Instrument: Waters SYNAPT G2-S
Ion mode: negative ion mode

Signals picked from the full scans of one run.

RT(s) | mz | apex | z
803 | 142.924 | 8.7e3 | -
803 | 97.934 | 4.5e3 | -
803 | 139.929 | 3.4e3 | -
803 | 235.101 | 2.9e3 | -
803 | 96.960 | 1.7e3 | -
803 | 323.813 | 1.2e3 | -
803 | 199.007 | 1.0e3 | -
804 | 216.854 | 5.4e5 | -
804 | 265.148 | 4.2e5 | 1
804 | 316.778 | 1.1e5 | -
804 | 217.854 | 9.7e4 | -
804 | 293.179 | 9.1e4 | 1
804 | 200.857 | 8.2e4 | 1
804 | 279.163 | 7.3e4 | 1
804 | 421.225 | 5.0e4 | 1
804 | 214.859 | 3.4e4 | -
804 | 338.760 | 2.9e4 | 1
804 | 218.853 | 2.9e4 | 1
804 | 309.174 | 2.5e4 | -
804 | 438.685 | 2.5e4 | 1
804 | 307.194 | 1.4e4 | 1
804 | 197.857 | 1.3e4 | -
804 | 353.200 | 1.2e4 | 1
804 | 318.778 | 1.1e4 | -
804 | 337.205 | 7.8e3 | -
804 | 241.849 | 7.1e3 | -
804 | 161.914 | 7.0e3 | -
804 | 323.189 | 5.6e3 | -
804 | 521.150 | 5.5e3 | -
804 | 393.103 | 5.3e3 | -
804 | 397.225 | 5.3e3 | -
804 | 277.147 | 5.2e3 | -
804 | 198.863 | 5.0e3 | -
804 | 215.859 | 4.0e3 | -
804 | 336.766 | 3.9e3 | 1
804 | 351.220 | 3.3e3 | -
804 | 115.921 | 3.2e3 | -
804 | 294.830 | 3.2e3 | -
804 | 184.864 | 3.1e3 | -
804 | 222.840 | 2.8e3 | 1
804 | 381.231 | 2.7e3 | -
804 | 297.152 | 2.7e3 | -
804 | 238.835 | 2.6e3 | -
804 | 405.065 | 2.4e3 | -
804 | 367.215 | 1.9e3 | -
804 | 441.250 | 1.7e3 | -
804 | 276.820 | 1.5e3 | -
804 | 268.147 | 1.4e3 | -
804 | 395.246 | 1.4e3 | -
804 | 339.200 | 1.1e3 | -
805 | 116.929 | 1.8e5 | -
805 | 199.851 | 1.5e5 | 1
805 | 234.820 | 1.2e5 | -
805 | 399.701 | 9.1e4 | -
805 | 134.895 | 5.8e4 | -
805 | 299.776 | 4.0e4 | 1
805 | 236.817 | 3.8e4 | -
805 | 136.892 | 1.9e4 | 1
805 | 99.926 | 1.8e4 | -
805 | 117.929 | 1.6e4 | 1
805 | 114.934 | 5.5e3 | -
805 | 321.210 | 5.0e3 | -
805 | 135.895 | 4.5e3 | -
805 | 118.927 | 4.4e3 | -
805 | 308.750 | 4.0e3 | -
805 | 275.168 | 3.6e3 | 1
805 | 311.168 | 3.2e3 | -
805 | 512.615 | 3.2e3 | -
805 | 310.746 | 2.6e3 | -
805 | 132.900 | 2.3e3 | -
805 | 478.678 | 2.3e3 | -
805 | 100.926 | 2.2e3 | -
805 | 283.780 | 2.1e3 | -
805 | 325.184 | 1.9e3 | -
805 | 303.200 | 1.8e3 | 1
805 | 482.293 | 1.1e3 | -
806 | 208.825 | 2.5e3 | -
806 | 274.788 | 2.3e3 | -
806 | 378.752 | 2.0e3 | -
806 | 412.690 | 2.0e3 | -
806 | 210.821 | 1.9e3 | -
806 | 276.784 | 1.0e3 | -
806 | 379.752 | 9.7e2 | -
807 | 256.846 | 1.4e4 | -
807 | 257.846 | 3.2e3 | -
807 | 258.845 | 1.5e3 | -
807 | 174.864 | 1.4e3 | -
807 | 254.851 | 1.1e3 | -
808 | 194.905 | 6.2e3 | -
808 | 195.905 | 1.1e3 | -
810 | 300.809 | 1.8e3 | -
811 | 280.621 | 5.3e3 | 2
811 | 288.619 | 1.9e3 | 2
811 | 368.796 | 1.2e3 | 1
811 | 264.856 | 1.0e3 | -
812 | 268.868 | 1.1e3 | -
815 | 274.885 | 6.0e3 | 1
815 | 206.898 | 4.3e3 | 1
817 | 342.871 | 4.4e3 | 1
818 | 238.931 | 1.4e3 | -
